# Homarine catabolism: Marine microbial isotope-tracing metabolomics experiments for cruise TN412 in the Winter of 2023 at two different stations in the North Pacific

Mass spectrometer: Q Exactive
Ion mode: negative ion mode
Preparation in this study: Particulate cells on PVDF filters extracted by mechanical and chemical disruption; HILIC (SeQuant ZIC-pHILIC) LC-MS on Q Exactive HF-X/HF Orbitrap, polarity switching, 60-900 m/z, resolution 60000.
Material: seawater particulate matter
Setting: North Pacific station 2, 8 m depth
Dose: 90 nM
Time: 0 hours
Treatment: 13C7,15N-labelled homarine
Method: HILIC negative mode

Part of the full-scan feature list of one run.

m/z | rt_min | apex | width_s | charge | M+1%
116.024 | 6.47 | 1.4e5 | 5 | - | -
187.062 | 6.47 | 1.2e5 | 7 | - | -
174.067 | 6.47 | 1.1e5 | 3 | - | -
210.078 | 6.47 | 9.6e4 | 6 | - | -
115.029 | 6.47 | 7.7e4 | 7 | - | -
158.046 | 6.47 | 7.0e4 | 17 | - | -
201.078 | 6.47 | 6.9e4 | 5 | - | -
135.030 | 6.47 | 6.7e4 | 8 | - | -
199.073 | 6.47 | 5.6e4 | 5 | - | -
121.059 | 6.47 | 4.5e4 | 17 | - | -
176.082 | 6.47 | 3.9e4 | 14 | - | -
76.987 | 6.48 | 1.4e5 | 6 | - | -
160.051 | 6.48 | 1.1e5 | 11 | - | -
161.046 | 6.48 | 8.5e4 | 14 | - | -
120.019 | 6.48 | 4.4e4 | 17 | - | -
96.976 | 6.50 | 1.2e5 | 144 | - | -
61.001 | 6.52 | 3.7e5 | 83 | - | -
207.066 | 6.52 | 4.7e4 | 21 | - | -
111.019 | 6.58 | 1.5e5 | 23 | - | -
824.726 | 6.58 | 7.9e4 | 5 | - | -
214.082 | 6.59 | 1.5e5 | 13 | - | -
61.005 | 6.61 | 5.2e4 | 11 | - | -
117.928 | 6.61 | 4.3e4 | 24 | - | -
126.904 | 6.61 | 3.9e4 | 24 | - | -
76.969 | 6.62 | 3.6e5 | 36 | - | -
559.815 | 6.62 | 4.7e4 | 12 | - | -
718.762 | 6.64 | 6.2e4 | 16 | - | -
221.155 | 6.65 | 4.0e4 | 10 | - | -
111.019 | 6.67 | 1.4e5 | 21 | - | -
164.071 | 6.67 | 1.3e5 | 16 | - | -
194.905 | 6.67 | 5.2e4 | 17 | - | -
579.811 | 6.67 | 5.0e4 | 22 | - | -
665.780 | 6.67 | 4.3e4 | 11 | - | -
347.886 | 6.68 | 1.7e5 | 59 | - | -
116.927 | 6.70 | 2.1e5 | 117 | - | -
85.028 | 6.70 | 1.6e5 | 141 | - | -
101.980 | 6.72 | 5.9e4 | 23 | - | -
61.004 | 6.73 | 6.8e4 | 30 | - | -
172.121 | 6.73 | 5.9e4 | 14 | - | -
367.882 | 6.75 | 1.6e5 | 31 | - | -
61.017 | 6.76 | 3.3e5 | 5 | - | -
87.044 | 6.76 | 2.7e5 | 38 | - | -
61.002 | 6.76 | 1.7e5 | 6 | - | -
283.630 | 6.76 | 3.9e4 | 18 | - | -
93.008 | 6.85 | 2.0e5 | 16 | - | -
160.062 | 6.85 | 9.2e4 | 18 | - | -
164.046 | 6.85 | 6.9e4 | 18 | - | -
204.089 | 6.85 | 6.8e4 | 20 | - | -
112.039 | 6.85 | 5.1e4 | 6 | - | -
211.912 | 6.85 | 4.3e4 | 37 | - | -
134.059 | 6.85 | 3.8e4 | 12 | - | -
150.030 | 6.87 | 6.1e4 | 14 | - | -
65.997 | 6.88 | 2.8e5 | 24 | - | -
108.019 | 6.88 | 1.9e5 | 11 | - | -
134.071 | 6.88 | 1.7e5 | 9 | - | -
97.040 | 6.88 | 1.7e5 | 27 | - | -
177.078 | 6.88 | 1.6e5 | 11 | - | -
135.067 | 6.88 | 1.4e5 | 16 | - | -
69.008 | 6.88 | 1.2e5 | 8 | - | -
164.082 | 6.88 | 7.1e4 | 18 | - | -
169.051 | 6.88 | 5.5e4 | 18 | - | -
117.045 | 6.88 | 5.3e4 | 18 | - | -
149.082 | 6.88 | 5.3e4 | 14 | - | -
146.054 | 6.88 | 4.1e4 | 13 | - | -
100.003 | 6.88 | 4.0e4 | 6 | - | -
199.073 | 6.88 | 4.0e4 | 18 | - | -
212.236 | 6.90 | 4.2e4 | 24 | - | -
632.794 | 6.90 | 3.9e4 | 8 | - | -
158.046 | 6.92 | 6.8e4 | 33 | - | -
242.104 | 6.92 | 4.9e4 | 7 | - | -
243.100 | 6.92 | 4.4e4 | 35 | - | -
80.916 | 6.92 | 4.0e4 | 20 | - | -
185.083 | 6.93 | 9.3e4 | 20 | - | -
188.057 | 6.93 | 5.6e4 | 7 | - | -
93.045 | 6.93 | 5.2e4 | 70 | - | -
178.062 | 6.93 | 4.2e4 | 6 | - | -
147.030 | 6.93 | 4.2e4 | 21 | - | -
163.062 | 6.95 | 3.4e5 | 10 | - | -
66.008 | 6.95 | 3.2e5 | 8 | - | -
76.987 | 6.95 | 1.8e5 | 4 | - | -
108.056 | 6.95 | 1.7e5 | 9 | - | -
116.024 | 6.95 | 1.4e5 | 10 | - | -
162.078 | 6.95 | 1.2e5 | 9 | - | -
125.035 | 6.95 | 1.0e5 | 5 | - | -
123.067 | 6.95 | 9.6e4 | 4 | - | -
76.003 | 6.95 | 5.5e4 | 7 | - | -
239.106 | 6.95 | 4.2e4 | 18 | - | -
123.019 | 6.95 | 4.0e4 | 13 | - | -
84.044 | 6.96 | 7.5e4 | 35 | - | -
74.993 | 6.98 | 6.1e4 | 30 | - | -
283.630 | 6.99 | 4.0e4 | 12 | - | -
61.017 | 7.02 | 2.4e5 | 7 | - | -
84.019 | 7.04 | 7.9e4 | 20 | - | -
84.027 | 7.04 | 7.5e4 | 15 | - | -
115.039 | 7.04 | 4.0e4 | 25 | - | -
72.992 | 7.05 | 4.7e4 | 18 | - | -
114.935 | 7.05 | 4.2e4 | 56 | - | -
559.814 | 7.07 | 5.6e4 | 19 | - | -
143.035 | 7.07 | 4.4e4 | 8 | - | -
79.956 | 7.08 | 7.4e4 | 14 | - | -
